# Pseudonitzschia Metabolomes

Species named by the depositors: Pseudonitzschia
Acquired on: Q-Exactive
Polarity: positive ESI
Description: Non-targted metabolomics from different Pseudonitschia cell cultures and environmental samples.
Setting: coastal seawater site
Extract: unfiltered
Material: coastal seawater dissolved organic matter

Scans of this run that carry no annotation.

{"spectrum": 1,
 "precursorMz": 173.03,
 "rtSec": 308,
 "ms2": [[99.0034, 112], [122.0194, 636], [132.0037, 202], [150.0143, 999], [173.0303, 31]]}

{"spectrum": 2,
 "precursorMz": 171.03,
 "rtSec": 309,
 "ms2": [[78.9973, 94], [97.0077, 760], [102.0131, 34], [120.0237, 446], [130.0081, 568], [148.0186, 999]]}

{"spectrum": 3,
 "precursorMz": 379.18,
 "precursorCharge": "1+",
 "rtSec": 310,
 "ms2": [[107.0857, 188], [131.0857, 199], [135.0803, 196], [157.1013, 226], [171.1173, 286], [183.1177, 189], [197.1329, 204], [199.1114, 218], [213.1277, 204], [215.1071, 188], [227.1075, 201], [227.1435, 185], [237.1277, 186], [241.1224, 219], [243.1387, 183], [245.1177, 208], [255.1023, 199], [259.1345, 241], [269.1178, 274], [269.1522, 264], [273.1117, 271], [287.1281, 263], [297.1143, 275], [297.1486, 299], [301.1440, 202], [315.1233, 386], [315.1588, 296], [325.1437, 178], [329.1121, 192], [333.1352, 268], [333.1700, 235], [343.1166, 302], [343.1551, 380], [361.1278, 369], [361.1666, 521], [379.1749, 999]]}

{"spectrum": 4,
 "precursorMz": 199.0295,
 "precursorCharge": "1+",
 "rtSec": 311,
 "ms2": [[78.9973, 38], [97.0077, 175], [106.9920, 412], [125.0026, 999], [158.0031, 475], [176.0136, 303]]}

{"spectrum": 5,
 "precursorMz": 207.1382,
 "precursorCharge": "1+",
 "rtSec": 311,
 "ms2": [[81.0701, 34], [85.0286, 999], [105.0701, 48], [119.0857, 67], [123.0805, 35], [123.1169, 377], [133.1012, 55], [147.0806, 72], [147.1167, 41], [149.0963, 50], [151.0754, 60], [161.0965, 96], [161.1326, 37], [174.1042, 30], [189.0907, 30], [189.1276, 410], [207.1379, 428]]}

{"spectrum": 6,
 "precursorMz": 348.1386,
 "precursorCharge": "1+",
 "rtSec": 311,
 "ms2": [[223.0917, 32], [267.0808, 400], [285.0913, 273], [289.1017, 60], [292.0882, 42], [307.1117, 177], [325.1228, 999]]}

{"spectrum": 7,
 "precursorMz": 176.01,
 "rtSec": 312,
 "ms2": [[78.9972, 44], [97.0077, 263], [106.9920, 380], [125.0026, 999], [148.0186, 67], [158.0031, 225], [166.0292, 48], [176.0135, 158]]}

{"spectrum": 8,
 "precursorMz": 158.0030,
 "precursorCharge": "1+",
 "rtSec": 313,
 "ms2": [[78.9972, 98], [97.0076, 458], [106.9919, 451], [125.0024, 999]]}

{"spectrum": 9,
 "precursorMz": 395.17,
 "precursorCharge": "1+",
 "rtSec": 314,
 "ms2": [[105.0702, 302], [107.0857, 244], [109.0649, 264], [133.1015, 258], [143.0857, 240], [157.1014, 248], [159.0808, 277], [171.1172, 258], [173.0967, 358], [187.1122, 258], [199.1123, 257], [211.1120, 249], [215.1066, 281], [225.1281, 238], [227.1078, 264], [229.1231, 244], [243.1017, 274], [243.1378, 360], [253.1230, 276], [257.1179, 245], [267.1384, 240], [271.1331, 397], [285.1487, 398], [289.1424, 243], [299.1281, 264], [303.1230, 317], [313.1439, 437], [331.1183, 354], [331.1544, 679], [341.1390, 256], [349.1281, 267], [349.1659, 286], [359.1498, 587], [377.1176, 401], [377.1626, 572], [395.1698, 999]]}

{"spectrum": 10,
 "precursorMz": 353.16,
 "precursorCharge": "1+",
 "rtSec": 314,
 "ms2": [[95.0493, 245], [107.0857, 297], [109.0649, 236], [119.0856, 226], [123.0806, 229], [133.1010, 281], [145.1016, 327], [147.0803, 240], [149.0965, 240], [151.0755, 232], [157.1020, 294], [159.1175, 293], [161.0961, 272], [173.0968, 318], [187.1127, 329], [189.0912, 238], [191.1071, 246], [201.0916, 248], [201.1278, 307], [215.1073, 311], [229.1225, 380], [243.1018, 226], [243.1384, 396], [247.1321, 354], [257.1182, 241], [261.1479, 275], [271.1329, 521], [275.1284, 247], [289.1071, 315], [289.1432, 715], [307.1541, 272], [317.1387, 478], [335.1108, 387], [335.1492, 779], [336.1468, 284], [353.1589, 999]]}

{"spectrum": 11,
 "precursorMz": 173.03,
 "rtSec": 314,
 "ms2": [[99.0033, 108], [122.0193, 642], [132.0036, 199], [150.0143, 999], [173.0302, 30]]}

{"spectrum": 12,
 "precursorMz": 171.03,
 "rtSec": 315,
 "ms2": [[78.9973, 85], [97.0077, 739], [102.0131, 33], [120.0237, 447], [130.0081, 554], [148.0186, 999]]}

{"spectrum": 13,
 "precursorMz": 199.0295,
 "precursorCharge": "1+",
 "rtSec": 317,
 "ms2": [[78.9972, 38], [97.0077, 180], [106.9920, 405], [125.0025, 999], [148.0185, 30], [158.0030, 455], [176.0135, 291]]}

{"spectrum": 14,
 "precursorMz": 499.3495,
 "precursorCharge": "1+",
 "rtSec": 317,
 "ms2": [[96.0808, 148], [97.0647, 51], [100.1122, 220], [109.0651, 51], [111.0441, 100], [114.0915, 404], [128.0710, 160], [129.0912, 274], [140.0710, 71], [182.1541, 224], [206.1179, 199], [209.1650, 142], [210.1492, 999], [224.1286, 291], [227.1759, 159], [228.1598, 180], [244.2021, 190], [256.1548, 325], [336.2284, 80], [337.2121, 283], [354.2392, 185], [355.2585, 174], [372.2858, 163], [481.3415, 126], [482.3234, 421], [499.3494, 667]]}

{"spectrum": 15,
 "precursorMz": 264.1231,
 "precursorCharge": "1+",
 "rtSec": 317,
 "ms2": [[173.0059, 144], [178.9715, 133], [186.0914, 65], [204.1022, 999], [206.1179, 43], [222.9614, 915], [240.9717, 220], [241.1048, 119], [264.1229, 622]]}

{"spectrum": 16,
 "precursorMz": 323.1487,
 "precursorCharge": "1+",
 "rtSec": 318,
 "ms2": [[95.0491, 152], [105.0703, 150], [107.0857, 141], [109.0652, 148], [109.1012, 137], [133.1013, 136], [145.1018, 191], [147.0804, 152], [157.1013, 166], [159.1173, 159], [161.0965, 198], [171.1168, 196], [173.0962, 134], [173.1326, 145], [175.1120, 170], [185.0967, 142], [187.1124, 132], [189.0910, 139], [199.1117, 151], [201.1275, 137], [203.1066, 133], [213.1277, 133], [217.1233, 283], [227.1069, 144], [231.1000, 141], [231.1372, 254], [241.1234, 163], [245.1154, 183], [259.1330, 328], [263.1290, 156], [277.1443, 243], [287.1279, 262], [287.1638, 132], [305.1385, 378], [305.1745, 142], [323.1479, 999]]}

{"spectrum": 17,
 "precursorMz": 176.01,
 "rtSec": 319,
 "ms2": [[78.9972, 39], [97.0077, 248], [106.9920, 375], [125.0026, 999], [148.0186, 66], [158.0031, 228], [166.0292, 49], [176.0136, 160]]}

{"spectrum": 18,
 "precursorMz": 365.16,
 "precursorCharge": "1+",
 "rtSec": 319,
 "ms2": [[105.0702, 161], [107.0856, 164], [119.0858, 149], [143.0858, 153], [147.0807, 148], [157.1014, 166], [159.1170, 179], [171.1173, 209], [173.0961, 147], [187.1118, 176], [189.0916, 148], [199.1122, 166], [213.1273, 160], [227.1075, 172], [227.1428, 163], [231.1372, 164], [241.0967, 265], [241.1226, 200], [255.1385, 261], [259.1331, 218], [269.1176, 161], [273.1184, 178], [273.1493, 180], [283.1080, 285], [283.1338, 228], [287.1292, 192], [301.1135, 150], [301.1440, 500], [305.1382, 169], [315.1323, 167], [319.1555, 272], [329.1388, 310], [329.1762, 155], [333.1430, 292], [347.1500, 502], [365.1591, 999]]}

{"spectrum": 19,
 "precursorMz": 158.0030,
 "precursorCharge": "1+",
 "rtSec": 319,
 "ms2": [[78.9971, 87], [97.0075, 439], [106.9918, 446], [125.0024, 999]]}

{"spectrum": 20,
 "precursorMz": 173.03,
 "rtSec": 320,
 "ms2": [[99.0033, 114], [122.0193, 639], [132.0036, 205], [150.0143, 999], [173.0303, 31]]}

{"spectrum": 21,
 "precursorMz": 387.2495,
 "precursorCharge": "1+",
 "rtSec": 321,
 "ms2": [[81.0702, 30], [83.0494, 53], [95.0493, 56], [100.1123, 175], [105.0699, 55], [107.0858, 66], [109.0648, 60], [111.0442, 142], [114.0914, 249], [119.0856, 68], [121.0649, 47], [123.0806, 52], [128.0707, 116], [131.0858, 31], [135.0803, 30], [140.0706, 62], [146.1180, 51], [149.0961, 48], [157.1014, 58], [182.1543, 297], [209.1649, 57], [210.1493, 999], [227.1754, 90], [228.1599, 219], [242.1756, 434], [259.2018, 56], [337.2123, 286], [355.2225, 69], [369.1730, 55], [369.2404, 285], [387.2448, 149]]}

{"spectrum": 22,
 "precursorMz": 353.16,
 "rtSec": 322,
 "ms2": [[93.0700, 301], [100.0759, 232], [105.0700, 255], [107.0855, 272], [109.0652, 286], [119.0857, 337], [128.0708, 431], [135.0805, 258], [145.1009, 271], [157.1015, 244], [159.1176, 294], [161.0963, 227], [175.0753, 236], [187.1109, 291], [199.1118, 239], [201.0917, 312], [201.1278, 362], [203.1067, 263], [205.1227, 228], [215.1064, 307], [229.1233, 440], [233.1174, 239], [243.1380, 479], [257.1179, 279], [261.1489, 228], [271.1331, 497], [275.1284, 312], [289.1076, 231], [289.1436, 700], [299.1271, 270], [307.1163, 270], [307.1543, 402], [317.1386, 559], [335.1123, 290], [335.1496, 638], [353.1594, 999]]}

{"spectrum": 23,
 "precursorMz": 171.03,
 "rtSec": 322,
 "ms2": [[78.9973, 88], [97.0077, 758], [102.0131, 33], [120.0237, 455], [130.0081, 566], [148.0187, 999]]}

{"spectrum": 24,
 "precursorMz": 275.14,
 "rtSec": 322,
 "ms2": [[84.9599, 91], [93.0701, 48], [95.0857, 38], [100.0758, 130], [101.0790, 59], [110.0602, 999], [133.1015, 39], [136.0757, 152], [152.0707, 96], [159.0809, 44], [159.1169, 41], [166.0865, 212], [166.9952, 75], [167.9957, 46], [173.0970, 49], [180.1018, 108], [182.9898, 76], [183.9908, 57], [187.1123, 52], [193.1057, 48], [194.9659, 103], [201.0891, 69], [201.1281, 38], [210.9510, 337], [211.1135, 47], [215.1067, 46], [215.1442, 54], [228.9619, 163], [229.1205, 65], [230.1176, 54], [243.1427, 44], [247.1433, 42], [252.0923, 86], [257.1184, 61], [258.1136, 65], [275.1377, 635]]}

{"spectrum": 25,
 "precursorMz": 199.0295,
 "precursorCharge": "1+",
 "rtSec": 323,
 "ms2": [[78.9972, 38], [97.0077, 182], [106.9920, 407], [125.0026, 999], [148.0186, 30], [158.0030, 454], [176.0135, 288]]}

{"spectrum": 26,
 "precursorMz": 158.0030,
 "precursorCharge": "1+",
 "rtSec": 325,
 "ms2": [[78.9972, 85], [97.0076, 443], [106.9919, 448], [125.0024, 999]]}

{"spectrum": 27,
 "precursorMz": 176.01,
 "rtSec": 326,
 "ms2": [[78.9973, 41], [97.0077, 253], [106.9920, 378], [125.0026, 999], [148.0186, 71], [158.0031, 237], [166.0293, 53], [176.0136, 164]]}

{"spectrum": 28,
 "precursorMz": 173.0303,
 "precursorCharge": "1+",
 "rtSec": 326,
 "ms2": [[99.0033, 109], [122.0193, 642], [132.0036, 202], [150.0143, 999], [173.0302, 30]]}

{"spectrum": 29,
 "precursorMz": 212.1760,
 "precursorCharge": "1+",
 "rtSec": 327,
 "ms2": [[152.1435, 439], [170.1541, 999], [212.1759, 772]]}

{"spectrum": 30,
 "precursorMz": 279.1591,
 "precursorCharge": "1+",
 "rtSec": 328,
 "ms2": [[83.0495, 200], [89.0599, 220], [95.0492, 235], [95.0855, 220], [105.0701, 345], [109.0650, 212], [119.0859, 276], [121.1012, 259], [131.0860, 227], [137.0597, 333], [145.1016, 358], [159.0811, 309], [159.1173, 277], [161.0959, 236], [163.0759, 261], [173.0965, 345], [173.1331, 210], [175.1121, 320], [177.0912, 251], [182.9904, 210], [187.1126, 333], [191.1068, 286], [201.0921, 239], [201.1277, 283], [205.0866, 210], [215.1071, 310], [215.1433, 251], [219.1032, 309], [219.1373, 252], [233.1165, 432], [233.1526, 240], [243.1378, 229], [261.1120, 426], [261.1483, 526], [264.0261, 539], [279.1589, 999]]}

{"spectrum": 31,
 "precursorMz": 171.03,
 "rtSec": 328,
 "ms2": [[78.9973, 88], [97.0078, 741], [102.0131, 30], [120.0238, 442], [130.0081, 568], [148.0187, 999]]}

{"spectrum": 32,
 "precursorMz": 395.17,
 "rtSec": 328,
 "ms2": [[95.0494, 240], [109.0649, 242], [119.0856, 244], [133.1014, 258], [145.1020, 330], [147.0807, 282], [157.1015, 438], [159.0809, 262], [161.0964, 325], [169.1017, 244], [173.0965, 325], [185.0967, 241], [187.1122, 254], [197.1331, 294], [199.1129, 331], [213.1277, 241], [215.1072, 263], [225.1278, 309], [229.1227, 292], [243.1392, 267], [257.1176, 243], [267.1392, 306], [271.1333, 328], [285.1485, 514], [289.1434, 273], [299.1276, 287], [303.1595, 255], [313.1431, 540], [317.1394, 271], [331.1173, 333], [331.1544, 648], [349.1670, 314], [359.1499, 635], [377.1228, 276], [377.1627, 474], [395.1703, 999]]}

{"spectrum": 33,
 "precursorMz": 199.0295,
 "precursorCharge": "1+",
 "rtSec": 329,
 "ms2": [[78.9972, 38], [97.0077, 185], [106.9920, 414], [125.0026, 999], [148.0186, 35], [158.0030, 467], [176.0135, 295]]}

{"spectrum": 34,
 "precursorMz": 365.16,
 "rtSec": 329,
 "ms2": [[95.0493, 143], [105.0702, 160], [109.0649, 127], [119.0858, 185], [145.1015, 131], [157.1016, 152], [159.1175, 149], [171.1168, 172], [173.0972, 155], [173.1334, 130], [177.0915, 130], [187.1121, 189], [199.1119, 165], [203.1065, 134], [213.1270, 178], [227.1065, 142], [227.1436, 132], [241.1223, 252], [245.1171, 140], [255.1386, 214], [257.1548, 133], [259.1316, 167], [273.1122, 136], [273.1487, 215], [283.1327, 196], [287.1278, 131], [301.1438, 362], [305.1386, 208], [311.1268, 131], [319.1160, 132], [319.1549, 265], [329.1384, 314], [333.1385, 127], [347.1501, 409], [347.1876, 136], [365.1593, 999]]}

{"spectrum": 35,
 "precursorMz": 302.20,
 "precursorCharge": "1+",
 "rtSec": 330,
 "ms2": [[133.1015, 30], [166.9952, 31], [179.1073, 58], [182.9903, 629], [183.9894, 62], [194.9903, 503], [199.0121, 55], [200.0206, 36], [202.1599, 67], [207.1026, 77], [221.1181, 36], [225.1131, 34], [228.0153, 418], [235.0970, 30], [239.1274, 58], [244.0572, 55], [253.1071, 67], [261.0723, 32], [266.1073, 69], [267.1221, 112], [270.1330, 66], [279.0836, 999], [285.1316, 34]]}

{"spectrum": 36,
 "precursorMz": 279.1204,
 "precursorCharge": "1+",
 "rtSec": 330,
 "ms2": [[93.0700, 87], [95.0494, 103], [99.0442, 84], [105.0700, 124], [107.0857, 87], [109.0650, 110], [119.0858, 113], [121.0650, 84], [133.1013, 84], [135.0807, 84], [145.1012, 185], [149.0241, 99], [157.1012, 96], [159.0809, 119], [159.1166, 135], [161.0964, 90], [173.0964, 168], [175.1122, 91], [177.0916, 113], [182.9902, 107], [187.1123, 133], [201.0911, 130], [201.1281, 82], [205.0852, 105], [205.1230, 107], [215.1071, 117], [215.1445, 109], [219.1006, 140], [233.1161, 154], [233.1534, 93], [243.1020, 114], [243.1376, 109], [261.1100, 211], [261.1475, 199], [269.0710, 202], [279.1213, 999]]}

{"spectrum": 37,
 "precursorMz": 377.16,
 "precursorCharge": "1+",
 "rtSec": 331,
 "ms2": [[95.0492, 95], [105.0700, 111], [107.0857, 129], [109.0651, 123], [109.1013, 86], [119.0856, 131], [143.0859, 94], [145.1013, 97], [147.0810, 94], [149.0600, 89], [157.1016, 129], [171.0807, 87], [171.1169, 102], [183.1174, 94], [197.1323, 104], [199.1117, 105], [203.1071, 86], [211.1123, 87], [215.1069, 87], [225.1281, 133], [239.1433, 106], [243.1016, 100], [267.1379, 145], [271.1331, 91], [285.1490, 185], [295.1327, 114], [299.1295, 93], [313.1070, 86], [313.1437, 227], [313.1819, 115], [317.1399, 135], [331.1552, 193], [341.1394, 176], [359.1502, 309], [359.1877, 123], [377.1590, 999]]}

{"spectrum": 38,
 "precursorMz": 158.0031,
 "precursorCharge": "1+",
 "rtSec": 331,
 "ms2": [[78.9972, 96], [97.0076, 457], [106.9919, 467], [125.0025, 999]]}

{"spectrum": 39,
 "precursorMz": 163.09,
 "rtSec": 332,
 "ms2": [[116.9665, 47], [117.0700, 27], [122.0194, 72], [135.0917, 33], [138.0343, 61], [139.9820, 80], [140.0300, 686], [148.0634, 52], [163.0869, 999]]}

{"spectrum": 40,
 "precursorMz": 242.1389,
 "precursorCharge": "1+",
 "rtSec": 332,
 "ms2": [[99.0442, 34], [105.0700, 46], [107.0857, 59], [114.0915, 96], [119.0857, 175], [125.0963, 128], [133.1013, 91], [147.0806, 126], [151.1121, 35], [161.0964, 388], [163.1120, 74], [165.0913, 327], [179.1069, 999], [189.0913, 597], [207.1019, 614], [225.1125, 296], [242.1386, 33]]}
